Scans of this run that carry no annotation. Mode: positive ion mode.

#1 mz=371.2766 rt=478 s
mz:371.2749; ab:100
mz:310.3077; ab:13
mz:324.3202; ab:5
mz:199.0090; ab:5

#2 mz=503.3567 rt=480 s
mz:503.3548; ab:100
mz:433.1939; ab:16
mz:415.1808; ab:8
mz:397.1703; ab:8
mz:451.2017; ab:6
mz:379.1613; ab:6
mz:398.1733; ab:3
mz:434.1911; ab:2
mz:501.2486; ab:2
mz:416.1856; ab:2
mz:380.1618; ab:2
mz:453.2009; ab:2
mz:435.1978; ab:1

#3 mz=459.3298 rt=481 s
mz:459.3288; ab:100
mz:415.1816; ab:13
mz:433.1920; ab:9
mz:397.1669; ab:4
mz:424.6899; ab:3
mz:451.2046; ab:2

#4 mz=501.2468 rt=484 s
mz:501.2459; ab:100
mz:433.1903; ab:17
mz:415.1800; ab:12
mz:397.1713; ab:9
mz:379.1612; ab:9
mz:142.9388; ab:6
mz:421.2876; ab:5
mz:451.2003; ab:4
mz:434.1978; ab:4
mz:381.2953; ab:4
mz:416.1856; ab:4
mz:398.1663; ab:3

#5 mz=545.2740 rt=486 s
mz:545.2719; ab:100
mz:425.3223; ab:7
mz:142.9370; ab:5
mz:465.3124; ab:4
mz:426.3243; ab:2
mz:466.3182; ab:1

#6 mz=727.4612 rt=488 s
mz:727.4615; ab:100

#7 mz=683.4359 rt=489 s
mz:683.4365; ab:100
mz:597.3384; ab:1

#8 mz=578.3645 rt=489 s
mz:578.3648; ab:100
mz:575.4155; ab:3
mz:575.3738; ab:3
mz:133.0890; ab:3
mz:333.1884; ab:3
mz:377.2117; ab:3
mz:144.0764; ab:3
mz:575.8480; ab:3
mz:378.2195; ab:2

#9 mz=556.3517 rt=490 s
mz:556.3510; ab:100
mz:553.3566; ab:5
mz:553.8433; ab:4
mz:177.1131; ab:4
mz:554.3611; ab:3
mz:333.1858; ab:3
mz:289.1612; ab:2
mz:133.0851; ab:2
mz:419.2338; ab:1
mz:144.0756; ab:1
mz:166.0871; ab:1
mz:178.1140; ab:1

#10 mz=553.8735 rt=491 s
mz:551.3557; ab:100
mz:552.3591; ab:37
mz:465.2488; ab:3
mz:133.0846; ab:2

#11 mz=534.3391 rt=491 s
mz:534.3370; ab:100
mz:531.8307; ab:4
mz:133.0854; ab:3
mz:333.1879; ab:3
mz:144.0740; ab:3
mz:531.3359; ab:3
mz:177.1124; ab:2
mz:532.3311; ab:2
mz:532.3836; ab:2
mz:289.1608; ab:2
mz:531.3850; ab:2
mz:377.2099; ab:2
mz:463.2397; ab:2
mz:375.1989; ab:1
mz:385.2511; ab:1
mz:166.0884; ab:1
mz:419.2219; ab:1

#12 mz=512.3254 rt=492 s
mz:512.3243; ab:100
mz:509.3299; ab:3
mz:509.8140; ab:2
mz:133.0859; ab:2
mz:177.1113; ab:2
mz:333.1888; ab:2
mz:377.2157; ab:1
mz:510.3216; ab:1
mz:166.0894; ab:1
mz:375.2024; ab:1
mz:144.0766; ab:1
mz:289.1621; ab:1
mz:507.2767; ab:1
mz:378.2133; ab:1
mz:221.1381; ab:1
mz:277.0927; ab:1
mz:334.1895; ab:1
mz:419.2272; ab:1

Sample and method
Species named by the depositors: Homo sapiens
Acquired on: maXis
Preparation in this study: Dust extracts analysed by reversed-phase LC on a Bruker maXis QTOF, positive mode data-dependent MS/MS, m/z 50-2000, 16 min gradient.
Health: asthma
Material: child mattress dust
Dataset: Mattress Dust
MassIVE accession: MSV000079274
